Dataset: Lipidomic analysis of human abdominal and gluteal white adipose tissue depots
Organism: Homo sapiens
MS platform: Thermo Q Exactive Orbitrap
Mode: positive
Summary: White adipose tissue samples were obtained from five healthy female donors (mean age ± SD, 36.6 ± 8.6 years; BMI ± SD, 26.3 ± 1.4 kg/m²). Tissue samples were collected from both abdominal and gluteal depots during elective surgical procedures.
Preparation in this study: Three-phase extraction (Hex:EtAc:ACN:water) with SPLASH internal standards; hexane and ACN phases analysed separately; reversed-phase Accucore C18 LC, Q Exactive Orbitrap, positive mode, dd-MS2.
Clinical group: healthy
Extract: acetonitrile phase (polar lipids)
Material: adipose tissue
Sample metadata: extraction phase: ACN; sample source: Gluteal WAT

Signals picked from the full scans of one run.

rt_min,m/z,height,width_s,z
11.54,948.4921,2.4e5,11,-
11.54,787.5069,2.3e5,11,-
11.54,1012.5429,1.7e5,16,-
11.54,928.5334,1.4e5,13,-
11.54,906.5524,1.4e5,13,-
11.54,627.5371,1.4e5,11,-
11.54,404.3015,7.6e4,19,-
11.59,692.5217,2.0e5,13,-
11.59,553.3917,1.1e5,135,-
11.59,789.5613,9.5e4,13,-
11.59,1080.5321,9.2e4,13,-
11.63,839.6347,2.8e5,27,-
11.63,686.5592,2.1e5,19,-
11.63,294.2411,1.1e5,151,-
11.63,417.3019,1.0e5,300,-
11.72,796.5257,3.6e5,13,1
11.72,591.4613,1.6e5,11,-
11.72,772.5425,1.5e5,27,-
11.72,522.3857,1.3e5,111,-
11.72,550.4179,1.2e5,119,-
11.76,416.3744,1.9e5,241,-
11.76,586.5046,1.3e5,11,-
11.76,682.3657,1.2e5,92,-
11.76,565.3887,8.4e4,40,-
11.76,469.3937,7.3e4,27,-
11.76,586.5432,7.2e4,21,-
11.76,460.3642,7.0e4,29,-
11.76,269.2480,6.7e4,37,-
11.81,856.5085,2.2e5,13,-
11.81,924.4950,1.2e5,11,-
11.85,392.2661,1.7e5,170,-
11.85,866.5887,1.5e5,13,-
11.85,902.5866,1.3e5,11,-
11.85,505.8655,9.3e4,27,-
11.85,513.4200,8.1e4,19,-
11.85,573.8503,7.9e4,24,-
11.85,261.0930,7.6e4,35,-
11.85,692.8345,7.6e4,24,-
11.85,420.3198,7.3e4,21,-
11.90,399.1789,4.0e5,292,-
11.90,834.5609,3.1e5,19,1
11.90,568.5793,1.5e5,11,-
11.90,700.5750,1.2e5,43,-
11.90,376.3068,1.2e5,364,-
11.90,408.2310,9.8e4,321,-
11.90,902.5496,9.1e4,13,-
11.94,822.6366,3.9e5,59,1
11.94,575.4928,3.0e5,13,-
11.94,797.6559,2.6e5,32,1
11.94,1126.8052,2.4e5,11,1
11.94,744.5221,2.2e5,19,-
11.94,984.7067,1.3e5,21,-
11.94,369.8885,8.3e4,32,-
11.94,360.1511,7.1e4,24,-
11.98,824.6174,4.7e5,19,1
11.98,637.4694,1.2e5,232,-
11.98,593.4429,1.1e5,305,-
11.98,422.8830,1.1e5,29,-
11.98,504.8605,9.5e4,27,-
11.98,615.9585,7.8e4,24,-
11.98,483.3426,7.5e4,125,-
11.98,490.8709,7.3e4,11,-
11.98,572.8481,6.4e4,24,-
12.03,324.2175,1.1e5,637,-
12.03,410.8573,8.9e4,27,-
12.03,356.9103,8.1e4,327,-
12.03,385.8739,7.9e4,16,-
12.07,794.5724,3.4e5,11,1
12.12,792.5535,3.3e5,13,-
12.12,772.5229,2.9e5,13,1
12.12,840.5739,1.8e5,16,-
12.12,675.5193,1.8e5,32,-
12.12,670.5641,1.7e5,37,-
12.12,840.5112,1.4e5,11,-
12.12,848.6540,9.8e4,16,-
12.12,400.1823,7.7e4,35,-
12.16,437.3468,3.4e5,286,-
12.16,616.5011,3.3e5,13,-
12.16,631.4710,1.4e5,24,-
12.16,665.5134,1.2e5,13,-
12.16,612.5574,8.6e4,65,-
12.16,257.1000,8.3e4,97,-
12.16,285.2430,7.6e4,24,-
12.16,448.2936,6.2e4,27,-
12.21,1131.7614,3.6e5,13,1
12.21,584.5265,3.5e5,16,1
12.21,744.1719,2.9e5,16,1
12.21,605.4557,2.3e5,11,-
12.21,767.6060,1.9e5,11,-
12.21,1147.7358,1.7e5,24,1
12.21,960.7075,1.3e5,11,-
12.21,352.2467,1.3e5,567,-
12.21,666.6406,1.2e5,22,-
12.21,696.6520,1.2e5,16,-
12.21,1000.4872,1.2e5,11,-
12.21,464.3750,1.1e5,233,-
12.21,476.3302,1.0e5,367,-
12.21,459.3034,8.9e4,16,-
12.21,289.2743,7.0e4,49,-
12.25,563.4661,5.6e5,11,1
12.25,864.5117,5.0e5,16,1
12.25,771.6381,3.4e5,19,-
12.25,800.5603,3.1e5,13,-
12.25,932.4989,2.8e5,11,1
12.25,814.4962,2.8e5,13,-
12.25,453.4425,2.3e5,11,-
12.25,881.5027,1.6e5,11,-
12.25,822.5996,1.5e5,19,-
12.25,854.4824,1.5e5,11,-
12.25,836.5755,1.0e5,16,-
12.25,772.5442,1.0e5,11,-
12.25,531.4094,9.1e4,79,-
12.25,696.5800,9.0e4,21,-
12.25,339.2898,8.5e4,43,-
12.25,831.4866,8.5e4,13,-
12.25,312.2536,6.7e4,90,-
12.30,530.4073,7.6e4,48,-
12.34,641.5129,5.1e5,14,1
12.34,676.5282,3.0e5,14,-
12.34,586.5428,7.1e4,38,-
12.34,328.2485,6.7e4,22,-
12.39,636.5579,5.7e5,14,1
12.39,732.5915,3.2e5,22,1
12.39,358.2017,2.4e5,471,-
12.39,864.6502,1.5e5,16,-
12.39,372.1367,8.8e4,511,-
12.39,375.3227,7.9e4,251,-
12.43,424.8981,9.2e4,367,-
12.43,505.3910,6.5e4,24,-
12.43,270.2797,6.4e4,16,-
12.43,360.1512,6.2e4,57,-
12.43,385.8736,6.0e4,27,-
12.48,626.5371,2.6e5,19,1
12.48,631.4927,2.4e5,19,-
12.48,574.5419,1.2e5,19,-
12.48,784.6229,9.0e4,16,-
12.48,629.5560,8.5e4,16,-
12.48,824.6530,8.0e4,35,-
12.48,492.8853,5.8e4,27,-
12.53,605.4768,4.9e5,27,1
12.53,600.5212,4.6e5,33,1
12.53,787.6589,4.4e5,19,-
12.53,840.5115,2.2e5,14,-
12.53,808.6403,1.4e5,11,-
12.53,385.2106,1.4e5,378,-
12.53,908.4994,1.3e5,11,-
12.53,621.4509,1.3e5,22,-
12.53,400.1823,8.6e4,190,-
12.53,654.5695,7.3e4,22,-
12.53,401.2182,6.6e4,22,-
12.57,939.7642,4.4e5,14,1
12.57,934.8100,1.6e5,11,-
12.57,738.5430,1.2e5,16,-
12.57,457.2751,8.1e4,898,-
12.61,901.6383,1.5e5,19,-
12.61,826.6313,9.0e4,11,-
12.61,659.4833,8.0e4,71,-
12.61,268.1995,5.7e4,16,-
12.66,913.7478,2.0e5,14,1
12.66,908.7917,1.2e5,11,-
12.66,690.5404,1.2e5,49,-
12.66,734.6054,8.2e4,41,-
12.66,615.9587,7.0e4,201,-
12.66,322.1863,6.6e4,25,-
12.66,337.2353,6.2e4,14,-
12.71,772.5873,3.2e5,16,1
12.71,826.5739,1.8e5,22,1
12.71,895.5779,1.4e5,19,-
12.71,1014.5625,1.0e5,14,-
12.75,778.5761,3.9e5,16,-
12.75,788.6945,2.9e5,22,1
12.75,964.6789,2.1e5,11,-
12.75,946.5750,1.7e5,22,-
12.75,868.5570,1.1e5,16,1
12.75,261.0930,7.5e4,41,-
12.75,421.3367,5.9e4,24,-
12.80,414.1839,8.5e4,551,-
12.80,571.9321,7.4e4,46,-
12.80,637.9707,6.5e4,24,-
12.84,776.5576,3.8e5,13,1
12.84,728.5178,2.3e5,506,-
12.84,798.5398,1.8e5,13,-
12.84,684.5798,1.0e5,43,-
12.84,852.5696,8.9e4,11,-
12.84,359.2055,6.8e4,428,-
12.88,922.2921,5.1e5,11,1
12.88,799.6394,1.1e5,19,-
12.88,764.6419,5.8e4,19,-
12.93,807.5659,2.8e5,13,-
12.93,849.6082,2.8e5,16,1
12.93,945.7108,1.3e5,22,-
12.93,926.5096,9.6e4,11,-
12.93,917.5971,8.5e4,11,-
12.93,738.6234,8.2e4,11,-
12.93,372.0668,6.6e4,319,-
12.93,483.6476,6.3e4,16,-
12.98,858.5220,2.1e5,11,-
12.98,875.6247,1.8e5,16,1
12.98,712.6107,8.1e4,98,-
12.98,866.5974,6.9e4,11,-
13.02,848.6546,8.4e4,16,-
13.02,647.3848,6.5e4,57,-
13.02,356.3895,5.7e4,22,-
13.06,720.5548,1.5e5,16,-
13.06,253.1805,9.2e4,33,-
13.06,317.8862,6.9e4,308,-
13.11,714.5898,1.6e5,19,-
13.11,619.4922,1.6e5,16,-
13.11,614.5365,1.1e5,46,-
13.16,475.4160,3.7e5,14,-
13.16,776.6178,2.4e5,22,1
13.16,419.3530,1.4e5,14,-
13.16,593.9454,6.8e4,125,-
13.16,459.3034,6.5e4,54,-
13.16,628.4992,6.4e4,49,-
13.16,299.2224,6.2e4,24,-
13.20,1134.7911,2.4e5,11,1
13.20,802.5743,2.3e5,11,-
13.20,816.5702,8.6e4,348,-
13.25,831.6968,2.9e5,19,1
13.29,806.6071,1.9e5,11,-
13.29,825.6891,1.7e5,30,1
13.29,530.5159,7.8e4,11,-
13.29,429.3738,6.4e4,46,-
13.29,353.2690,5.2e4,25,-
13.34,840.6492,9.3e4,16,-
13.34,527.4054,8.2e4,241,-
13.34,409.2725,6.1e4,35,-
13.38,986.7232,5.1e5,14,1
13.38,426.8427,8.0e4,412,-
13.38,337.2355,6.4e4,76,-
13.43,846.6238,4.4e5,19,1
13.43,850.6710,1.3e5,35,1
13.43,868.6055,1.3e5,14,-
13.43,822.6373,1.2e5,11,-
13.43,494.8310,6.7e4,46,-
13.43,824.7706,5.7e4,16,-
13.43,427.8476,5.7e4,33,-
13.48,802.6335,3.7e5,22,1
13.48,368.8835,1.8e5,517,-
13.48,876.6869,7.9e4,14,-
13.48,572.8487,7.2e4,106,-
13.48,453.8627,5.7e4,25,-
13.48,548.8299,5.0e4,22,-
13.52,603.5234,3.6e5,14,-
13.52,818.1904,1.7e5,16,1
13.52,596.6106,1.7e5,14,-
13.52,436.8718,1.5e5,434,-
13.52,698.5944,1.3e5,87,1
13.52,756.6363,1.1e5,38,-
13.52,358.8547,8.5e4,434,-
13.52,773.5487,7.2e4,227,-
13.57,638.5736,4.2e5,14,1
13.57,643.5290,3.8e5,17,1
13.57,464.8956,6.6e4,65,-
13.57,615.4874,6.6e4,25,-
13.57,340.3945,5.4e4,30,-
13.61,1130.7565,3.2e5,14,1
13.61,762.6557,1.8e5,19,-
13.61,1134.7905,1.1e5,11,-
13.61,339.2898,9.5e4,195,-
13.66,612.5578,4.8e5,14,1
13.66,962.7231,2.0e5,14,1
13.66,802.5751,1.6e5,11,-
13.70,821.6524,4.5e5,22,1
13.70,774.5412,3.8e5,16,1
13.70,795.6391,3.7e5,19,1
13.70,826.6670,1.5e5,22,-
13.70,842.5274,1.2e5,11,-
13.70,805.6810,1.0e5,13,-
13.75,824.6544,1.7e5,52,1
13.75,299.0624,1.1e5,11,-
13.75,290.8672,9.8e4,394,-
13.75,889.6401,7.3e4,11,-
13.75,682.6008,7.1e4,40,-
13.75,571.9327,6.5e4,57,-
13.75,623.3058,5.4e4,30,-
13.79,591.4975,3.1e5,16,1
13.79,654.5688,1.4e5,38,1
13.79,659.5237,1.3e5,21,-
13.79,586.5426,1.3e5,27,-
13.79,659.4839,6.6e4,30,-
13.79,842.6634,6.5e4,13,-
13.79,374.0638,6.3e4,390,-
13.84,628.5527,4.5e5,27,1
13.84,633.5083,3.5e5,19,1
13.84,704.5559,1.5e5,13,-
13.84,714.4706,6.3e4,793,-
13.84,852.6858,5.7e4,13,-
13.88,997.3128,2.6e5,11,1
13.88,996.3118,2.5e5,11,-
13.88,774.6338,2.4e5,21,1
13.88,649.4822,8.7e4,11,-
13.88,340.3944,5.6e4,51,-
13.88,376.2706,5.3e4,52,-
13.93,748.6227,3.7e5,29,1
13.93,756.5922,2.2e5,49,1
13.93,839.6848,1.1e5,14,-
13.93,920.6459,8.8e4,13,-
13.93,1039.6312,8.1e4,16,-
13.93,328.2486,6.6e4,882,-
13.97,903.6560,4.0e5,21,1
13.97,481.4742,3.1e5,13,-
13.97,971.6449,1.9e5,16,1
13.97,813.6080,1.5e5,16,1
13.97,813.7500,1.0e5,16,-
14.02,946.7242,2.9e5,13,1
14.02,668.5975,2.2e5,11,-
14.02,726.6252,8.5e4,68,-
14.02,385.8738,6.6e4,227,-
14.02,626.8466,6.0e4,57,-
14.02,526.3628,5.6e4,38,-
14.02,293.1738,5.4e4,24,-
14.02,876.8031,5.2e4,21,-
14.06,646.6153,2.6e5,11,-
14.06,839.7007,9.1e4,19,-
14.11,920.7133,2.1e5,11,-
14.11,453.8626,5.1e4,16,-
14.15,797.6270,1.7e5,32,-
14.15,792.6723,1.0e5,19,-
14.15,409.2727,5.8e4,65,-
14.15,494.8310,5.6e4,19,-
14.20,816.6492,4.4e5,30,1
14.20,504.8612,9.9e4,316,-
14.20,548.8302,5.8e4,32,-
14.20,470.3336,5.3e4,22,-
14.24,1122.7907,2.3e5,14,1
14.24,766.6565,1.1e5,22,-
14.24,330.2646,5.9e4,52,-
14.24,492.8857,5.5e4,116,-
14.29,312.2536,6.2e4,229,-
14.29,299.2224,5.1e4,84,-
14.33,791.6375,1.5e5,24,-
14.33,849.6828,1.3e5,30,-
14.33,740.6409,1.1e5,24,-
14.33,592.5438,6.1e4,22,-
14.33,704.5824,5.7e4,43,-
14.33,353.2693,5.3e4,73,-
14.33,502.4111,5.1e4,35,-
14.38,774.6044,1.9e5,22,1
14.38,701.4109,1.9e5,19,1
14.38,772.5449,1.5e5,406,-
14.38,867.6098,1.2e5,19,-
14.38,825.6249,1.0e5,11,-
14.38,483.3427,7.5e4,132,-
14.38,892.7985,6.0e4,67,-
14.38,363.2287,5.9e4,57,-
14.42,877.6399,5.5e5,19,1
14.42,945.6268,2.3e5,19,1
14.42,647.5180,1.6e5,13,-
14.42,894.6306,1.4e5,19,1
14.42,681.4213,1.2e5,19,-
14.42,1081.6040,7.2e4,11,-
14.42,553.3919,5.3e4,38,-
14.47,365.1063,3.0e5,805,-
14.47,620.6001,1.6e5,13,-
14.47,1013.6146,1.2e5,16,-
14.47,838.6803,7.1e4,19,-
14.47,537.3576,6.7e4,62,-
14.47,531.4093,6.7e4,299,-
14.47,257.1001,6.2e4,168,-
14.47,360.1511,5.8e4,283,-
14.47,252.0507,5.7e4,21,-
14.51,817.7070,9.2e4,21,-
14.51,483.9824,5.7e4,27,-
14.60,787.5423,1.5e5,11,-
14.60,765.5580,1.5e5,11,-
14.60,572.8488,6.4e4,229,-
14.60,593.9455,5.3e4,78,-
14.60,293.1739,5.1e4,51,-
14.60,255.1961,4.9e4,24,-
14.65,784.6682,3.5e5,13,-
14.65,806.6498,2.4e5,13,1
14.65,874.6563,9.1e4,16,-
14.65,659.4835,7.5e4,119,-
14.69,878.7027,1.3e5,30,1
14.69,295.2126,5.8e4,30,-
14.74,964.7402,1.4e5,11,-
14.74,474.3803,5.8e4,92,-
14.74,562.8194,5.3e4,84,-
14.74,526.3630,4.7e4,22,-
14.78,659.5164,4.9e4,19,-
14.78,479.1078,4.3e4,14,-
14.83,1071.3325,1.5e5,8,-
14.87,1136.8066,4.6e5,14,1
14.87,1158.7884,2.1e5,14,1
14.87,557.4462,5.8e4,75,-
14.87,726.6256,5.5e4,24,-
14.92,408.9195,6.8e4,844,-
14.92,746.5659,5.5e4,43,-
14.92,287.2225,4.7e4,27,-
14.96,330.2645,5.8e4,188,-
14.96,532.8833,5.0e4,24,-
15.01,854.7015,1.0e5,22,-
15.01,508.5467,7.7e4,11,-
15.01,356.3896,5.5e4,73,-
15.05,758.6078,1.5e5,24,1
15.05,791.6915,8.3e4,14,-
15.05,833.7128,7.0e4,13,-
15.05,483.6480,5.9e4,76,-
